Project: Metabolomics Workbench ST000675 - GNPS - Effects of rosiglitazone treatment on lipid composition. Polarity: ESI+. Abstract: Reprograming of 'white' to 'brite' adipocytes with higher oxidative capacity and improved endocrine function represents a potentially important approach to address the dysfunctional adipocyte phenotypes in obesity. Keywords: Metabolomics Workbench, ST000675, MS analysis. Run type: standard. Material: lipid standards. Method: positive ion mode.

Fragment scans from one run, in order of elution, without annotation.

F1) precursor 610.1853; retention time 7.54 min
(147.065,2%)
(221.085,8%)
(266.999,10%)
(281.054,11%)
(326.953,1%)
(326.968,1%)
(339.040,1%)
(355.070,45%)
(371.107,2%)
(400.987,7%)
(415.029,1%)
(415.039,1%)
(415.049,1%)
(489.053,3%)
(577.120,1%)
(610.186,100%)

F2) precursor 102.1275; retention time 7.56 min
(58.069,10%)
(60.048,59%)
(60.084,15%)
(72.082,1%)
(74.097,4%)
(102.130,100%)

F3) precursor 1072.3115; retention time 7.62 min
(221.084,1%)
(223.063,1%)
(266.999,2%)
(281.050,6%)
(295.105,1%)
(297.083,1%)
(341.017,6%)
(355.070,19%)
(371.102,18%)
(415.038,1%)
(429.089,13%)
(445.120,12%)
(503.107,6%)
(519.140,2%)
(577.128,2%)
(799.180,1%)
(1021.238,1%)
(1037.271,13%)
(1072.308,100%)

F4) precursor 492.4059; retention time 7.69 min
(60.085,4%)
(102.130,100%)
(251.053,23%)
(307.113,4%)
(363.169,55%)
(419.243,5%)
(475.291,34%)
(475.306,40%)
(492.404,86%)

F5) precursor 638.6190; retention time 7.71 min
(59.063,17%)
(565.554,15%)
(603.523,4%)
(636.636,8%)
(638.617,100%)

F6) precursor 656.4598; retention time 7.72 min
(224.940,5%)
(281.012,47%)
(309.046,100%)
(337.070,9%)
(549.286,15%)
(579.336,4%)
(591.368,58%)
(591.394,11%)
(621.426,20%)
(621.447,4%)
(639.424,22%)
(656.450,91%)

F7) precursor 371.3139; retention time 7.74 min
(59.064,100%)
(88.121,11%)
(125.064,13%)
(251.027,6%)
(311.050,27%)

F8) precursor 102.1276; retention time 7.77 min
(58.070,9%)
(60.048,76%)
(60.084,13%)
(74.097,3%)
(74.104,2%)
(102.130,100%)

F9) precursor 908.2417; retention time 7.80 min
(147.067,1%)
(223.063,1%)
(266.999,7%)
(281.052,9%)
(324.993,1%)
(341.021,9%)
(355.072,19%)
(355.096,1%)
(371.102,21%)
(429.087,14%)
(445.116,18%)
(503.104,4%)
(521.127,1%)
(908.244,100%)

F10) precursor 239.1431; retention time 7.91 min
(105.033,24%)
(119.088,9%)
(127.046,4%)
(155.047,32%)
(163.080,100%)
(179.083,21%)
(180.980,53%)
(239.147,44%)

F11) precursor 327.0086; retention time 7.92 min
(98.985,86%)
(128.950,22%)
(151.053,6%)
(152.055,24%)
(153.074,12%)
(174.987,44%)
(174.997,20%)
(215.031,15%)
(229.094,7%)
(250.984,24%)
(251.002,31%)
(327.006,100%)

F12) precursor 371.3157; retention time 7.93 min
(59.063,100%)
(223.036,12%)
(267.003,13%)
(267.021,13%)
(355.062,5%)

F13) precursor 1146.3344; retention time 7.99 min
(221.084,1%)
(223.063,1%)
(266.998,2%)
(281.051,5%)
(295.105,1%)
(297.083,1%)
(341.018,6%)
(355.071,18%)
(371.101,16%)
(415.037,1%)
(429.090,15%)
(445.121,11%)
(503.108,5%)
(519.141,2%)
(577.127,1%)
(651.148,1%)
(741.195,1%)
(873.203,1%)
(889.230,1%)
(1095.265,1%)
(1111.291,14%)
(1146.328,100%)

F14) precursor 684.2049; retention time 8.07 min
(73.049,1%)
(147.065,1%)
(207.033,3%)
(221.085,5%)
(267.000,3%)
(281.052,3%)
(295.103,1%)
(324.984,1%)
(341.019,20%)
(355.071,12%)
(400.986,3%)
(429.089,28%)
(489.058,1%)
(684.204,100%)

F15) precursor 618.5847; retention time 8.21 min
(88.073,9%)
(88.114,100%)
(102.128,5%)
(283.010,4%)
(455.321,10%)
(569.542,6%)
(577.314,11%)
(601.397,12%)
(618.581,84%)

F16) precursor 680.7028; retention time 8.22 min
(439.206,4%)
(495.270,19%)
(551.328,22%)
(565.508,3%)
(607.389,28%)
(661.349,2%)
(663.455,100%)
(680.707,12%)

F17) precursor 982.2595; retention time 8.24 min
(207.033,1%)
(223.063,1%)
(266.999,3%)
(281.049,5%)
(297.080,2%)
(299.060,1%)
(341.019,5%)
(355.070,15%)
(371.100,17%)
(415.041,1%)
(429.090,9%)
(445.123,11%)
(503.112,1%)
(519.141,2%)
(982.260,100%)

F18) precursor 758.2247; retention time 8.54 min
(147.066,2%)
(207.032,1%)
(221.085,4%)
(266.999,1%)
(281.051,18%)
(295.104,1%)
(326.966,2%)
(341.018,9%)
(355.071,6%)
(415.038,5%)
(429.090,9%)
(475.002,1%)
(503.108,12%)
(741.204,1%)
(755.798,1%)
(758.222,100%)

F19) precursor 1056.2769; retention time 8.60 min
(223.062,1%)
(267.000,2%)
(281.052,3%)
(297.084,1%)
(341.019,5%)
(355.071,16%)
(371.103,20%)
(415.037,1%)
(429.089,9%)
(445.121,13%)
(503.107,2%)
(519.137,3%)
(1056.278,100%)

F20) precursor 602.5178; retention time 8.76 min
(88.113,68%)
(212.118,11%)
(525.205,3%)
(602.517,100%)

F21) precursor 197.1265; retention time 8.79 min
(113.038,43%)
(113.953,53%)
(155.074,12%)
(155.084,25%)
(155.119,25%)
(155.979,100%)

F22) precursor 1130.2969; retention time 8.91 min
(223.063,1%)
(266.998,2%)
(281.052,3%)
(297.087,1%)
(341.019,4%)
(355.071,13%)
(371.102,18%)
(415.040,1%)
(429.089,8%)
(445.120,12%)
(503.105,2%)
(519.139,3%)
(1130.296,100%)

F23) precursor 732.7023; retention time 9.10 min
(88.113,12%)
(281.050,1%)
(299.078,1%)
(356.075,1%)
(371.101,1%)
(374.107,1%)
(430.089,1%)
(547.322,1%)
(647.560,1%)
(697.394,1%)
(732.699,100%)

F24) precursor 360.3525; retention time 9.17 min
(57.071,4%)
(61.060,1%)
(67.059,1%)
(71.088,1%)
(77.041,2%)
(85.100,2%)
(105.034,11%)
(127.037,3%)
(145.047,2%)
(156.960,1%)
(163.074,37%)
(174.974,1%)
(281.291,2%)
(300.027,3%)
(343.107,7%)
(343.144,2%)
(360.354,100%)

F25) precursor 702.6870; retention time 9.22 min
(177.103,2%)
(343.259,11%)
(422.316,5%)
(639.619,7%)
(702.688,100%)

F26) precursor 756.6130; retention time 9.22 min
(337.241,24%)
(360.343,1%)
(397.286,2%)
(640.631,1%)
(696.587,33%)
(756.605,100%)

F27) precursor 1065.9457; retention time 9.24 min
(149.022,11%)
(167.035,7%)
(261.147,3%)
(279.157,7%)
(360.350,3%)
(391.283,100%)
(392.294,2%)
(408.309,3%)
(408.326,4%)
(640.624,66%)
(658.655,2%)
(675.675,22%)
(1065.934,29%)

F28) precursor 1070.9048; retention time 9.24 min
(413.265,87%)
(679.615,3%)
(680.620,100%)
(1070.899,84%)

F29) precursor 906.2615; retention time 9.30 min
(147.064,1%)
(207.032,1%)
(221.084,3%)
(266.998,1%)
(281.052,4%)
(295.104,1%)
(341.017,5%)
(355.070,12%)
(369.122,1%)
(400.986,1%)
(415.040,1%)
(429.090,18%)
(489.057,1%)
(503.109,2%)
(651.155,1%)
(889.235,1%)
(906.260,100%)

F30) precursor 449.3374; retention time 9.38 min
(59.064,42%)
(344.971,2%)
(345.024,2%)
(366.222,3%)
(379.907,4%)
(389.017,3%)
(389.096,4%)
(431.191,2%)
(449.344,100%)

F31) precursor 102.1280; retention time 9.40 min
(58.069,19%)
(60.048,33%)
(60.084,13%)
(72.084,3%)
(74.099,14%)
(84.085,1%)
(102.130,100%)

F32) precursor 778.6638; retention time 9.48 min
(193.016,4%)
(209.012,3%)
(221.048,20%)
(237.044,5%)
(461.290,8%)
(473.330,29%)
(489.325,4%)
(491.344,6%)
(713.574,4%)
(725.610,10%)
(731.587,4%)
(743.624,100%)
(760.643,3%)
(761.630,14%)
(778.659,74%)

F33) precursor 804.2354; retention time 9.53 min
(207.031,13%)
(223.063,26%)
(266.999,18%)
(281.053,50%)
(297.080,20%)
(341.017,33%)
(355.071,100%)
(371.102,79%)
(413.269,4%)
(415.044,6%)
(429.089,31%)
(445.122,32%)
(498.669,7%)
(499.685,43%)
(500.690,41%)
(501.696,27%)
(503.108,7%)
(610.870,5%)
(611.883,54%)
(612.882,13%)
(613.897,5%)
(804.238,84%)

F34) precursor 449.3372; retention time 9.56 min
(59.064,40%)
(88.113,2%)
(284.969,2%)
(285.050,3%)
(310.918,3%)
(344.940,2%)
(379.922,8%)
(388.955,2%)
(388.963,5%)
(389.014,1%)
(414.294,3%)
(449.335,100%)

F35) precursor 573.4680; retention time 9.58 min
(59.064,100%)
(253.982,79%)
(267.003,15%)
(270.955,41%)
(413.275,38%)
(453.186,26%)
(455.215,13%)
(476.318,68%)
(513.105,63%)
(513.158,56%)
(513.183,42%)
(513.391,28%)
(538.325,43%)
(538.343,14%)

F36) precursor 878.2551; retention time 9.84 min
(147.062,4%)
(207.032,6%)
(221.088,2%)
(223.067,12%)
(267.000,13%)
(281.053,32%)
(297.086,11%)
(341.020,28%)
(355.070,70%)
(371.103,58%)
(415.038,2%)
(429.092,34%)
(445.121,25%)
(503.109,7%)
(519.150,4%)
(878.257,100%)

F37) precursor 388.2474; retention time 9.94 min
(88.113,9%)
(88.125,2%)
(89.063,17%)
(111.050,2%)
(129.048,8%)
(129.062,8%)
(133.086,13%)
(174.128,3%)
(180.984,6%)
(259.179,7%)
(259.195,7%)
(286.916,20%)
(327.920,17%)
(327.957,4%)
(327.987,8%)
(328.078,33%)
(328.111,4%)
(371.228,100%)
(371.318,18%)

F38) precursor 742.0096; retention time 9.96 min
(576.842,1%)
(577.854,29%)
(659.934,10%)
(742.008,100%)

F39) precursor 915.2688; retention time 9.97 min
(221.078,2%)
(223.058,2%)
(223.071,2%)
(265.017,3%)
(266.988,2%)
(267.004,2%)
(281.050,19%)
(295.101,4%)
(297.086,14%)
(326.968,4%)
(341.017,21%)
(355.070,44%)
(371.099,50%)
(429.073,9%)
(429.090,22%)
(429.122,1%)
(445.112,10%)
(445.131,5%)
(503.114,14%)
(519.146,5%)
(593.157,2%)
(915.267,100%)

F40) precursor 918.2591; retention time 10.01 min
(281.051,10%)
(343.023,3%)
(355.069,14%)
(356.072,25%)
(357.072,14%)
(371.092,22%)
(371.112,3%)
(373.102,20%)
(613.897,11%)
(918.265,100%)

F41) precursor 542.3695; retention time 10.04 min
(196.973,12%)
(207.004,9%)
(209.012,16%)
(225.006,40%)
(225.023,6%)
(235.027,16%)
(235.040,4%)
(243.015,10%)
(253.039,19%)
(255.054,2%)
(465.301,12%)
(477.280,17%)
(481.192,8%)
(495.284,3%)
(495.297,8%)
(507.333,100%)
(524.374,9%)
(525.359,29%)
(525.385,3%)

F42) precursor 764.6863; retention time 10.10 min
(88.114,7%)
(102.128,7%)
(579.534,100%)
(764.687,15%)

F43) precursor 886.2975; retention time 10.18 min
(580.830,6%)
(581.836,61%)
(582.840,6%)
(612.887,3%)
(613.893,33%)
(614.897,3%)
(886.297,100%)

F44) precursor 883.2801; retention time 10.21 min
(536.843,1%)
(577.809,2%)
(578.818,24%)
(579.822,22%)
(580.828,14%)
(581.833,6%)
(582.856,1%)
(609.874,2%)
(610.877,15%)
(611.878,15%)
(612.891,10%)
(613.897,3%)
(614.902,1%)
(847.150,1%)
(883.278,100%)

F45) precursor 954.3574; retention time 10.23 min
(59.068,1%)
(88.112,4%)
(281.053,10%)
(282.039,3%)
(341.997,4%)
(355.087,5%)
(356.093,2%)
(357.074,8%)
(371.095,7%)
(373.089,4%)
(432.089,5%)
(445.121,6%)
(503.117,4%)
(622.303,6%)
(623.267,3%)
(623.288,3%)
(846.532,26%)
(847.518,8%)
(847.552,3%)
(877.608,8%)
(894.366,7%)
(954.357,100%)

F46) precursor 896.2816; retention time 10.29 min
(591.820,9%)
(591.838,4%)
(592.832,14%)
(592.870,2%)
(592.961,3%)
(593.826,3%)
(593.852,13%)
(594.834,3%)
(594.853,9%)
(595.836,4%)
(595.862,3%)
(596.860,8%)
(607.859,9%)
(608.859,11%)
(609.857,1%)
(609.874,8%)
(610.872,3%)
(610.896,2%)
(611.894,4%)
(830.667,11%)
(860.692,8%)
(896.291,100%)

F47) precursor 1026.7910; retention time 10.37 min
(223.065,1%)
(266.998,3%)
(281.050,8%)
(341.018,7%)
(355.070,25%)
(356.065,7%)
(371.100,21%)
(372.099,3%)
(429.093,11%)
(430.092,5%)
(445.104,3%)
(445.121,11%)
(925.301,8%)
(925.345,5%)
(949.627,3%)
(1009.756,5%)
(1026.793,100%)

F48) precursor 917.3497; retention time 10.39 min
(611.880,17%)
(612.884,100%)
(613.891,73%)
(614.896,11%)
(917.343,94%)

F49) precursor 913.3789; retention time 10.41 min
(607.853,10%)
(608.861,88%)
(609.868,100%)
(610.873,84%)
(611.880,56%)
(612.885,39%)
(613.891,15%)

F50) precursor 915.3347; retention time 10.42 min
(609.868,5%)
(610.875,52%)
(611.881,54%)
(612.887,34%)
(613.892,13%)
(614.896,2%)
(915.333,100%)

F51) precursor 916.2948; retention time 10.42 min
(610.873,12%)
(611.880,100%)
(612.887,95%)
(613.892,38%)
(614.895,5%)

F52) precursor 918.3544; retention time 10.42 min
(612.886,20%)
(613.891,100%)
(614.898,23%)
(918.350,96%)

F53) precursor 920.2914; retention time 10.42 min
(612.888,2%)
(613.892,37%)
(614.896,87%)
(615.900,100%)
(616.905,4%)

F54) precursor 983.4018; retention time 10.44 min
(88.114,12%)
(89.117,1%)
(355.062,1%)
(431.082,2%)
(923.288,3%)
(923.308,9%)
(924.316,6%)
(925.301,2%)
(980.268,1%)
(983.403,100%)

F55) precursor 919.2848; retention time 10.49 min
(612.886,5%)
(613.892,57%)
(614.896,100%)
(615.900,7%)

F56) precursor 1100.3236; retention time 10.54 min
(207.033,1%)
(221.085,1%)
(266.994,6%)
(281.050,8%)
(297.081,3%)
(341.021,9%)
(355.071,29%)
(371.103,30%)
(415.039,3%)
(429.087,18%)
(445.118,15%)
(503.105,1%)
(503.121,1%)
(519.129,2%)
(1100.317,100%)

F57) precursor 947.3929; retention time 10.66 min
(609.863,1%)
(610.873,8%)
(611.880,9%)
(612.882,6%)
(613.889,2%)
(614.902,1%)
(641.920,1%)
(642.931,16%)
(643.934,19%)
(644.941,10%)
(645.951,4%)
(947.387,100%)

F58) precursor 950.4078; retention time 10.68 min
(612.888,2%)
(613.891,22%)
(614.894,3%)
(644.943,3%)
(645.945,50%)
(646.950,4%)
(950.407,100%)

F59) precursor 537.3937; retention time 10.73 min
(73.049,1%)
(147.065,1%)
(148.066,1%)
(281.053,11%)
(282.052,12%)
(282.279,1%)
(326.970,1%)
(327.966,2%)
(341.011,2%)
(342.024,2%)
(416.043,3%)
(442.133,1%)
(459.202,4%)
(477.199,7%)
(504.110,6%)
(520.137,3%)
(520.159,1%)
(537.397,100%)

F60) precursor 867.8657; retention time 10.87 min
(253.253,3%)
(579.533,70%)
(580.537,100%)
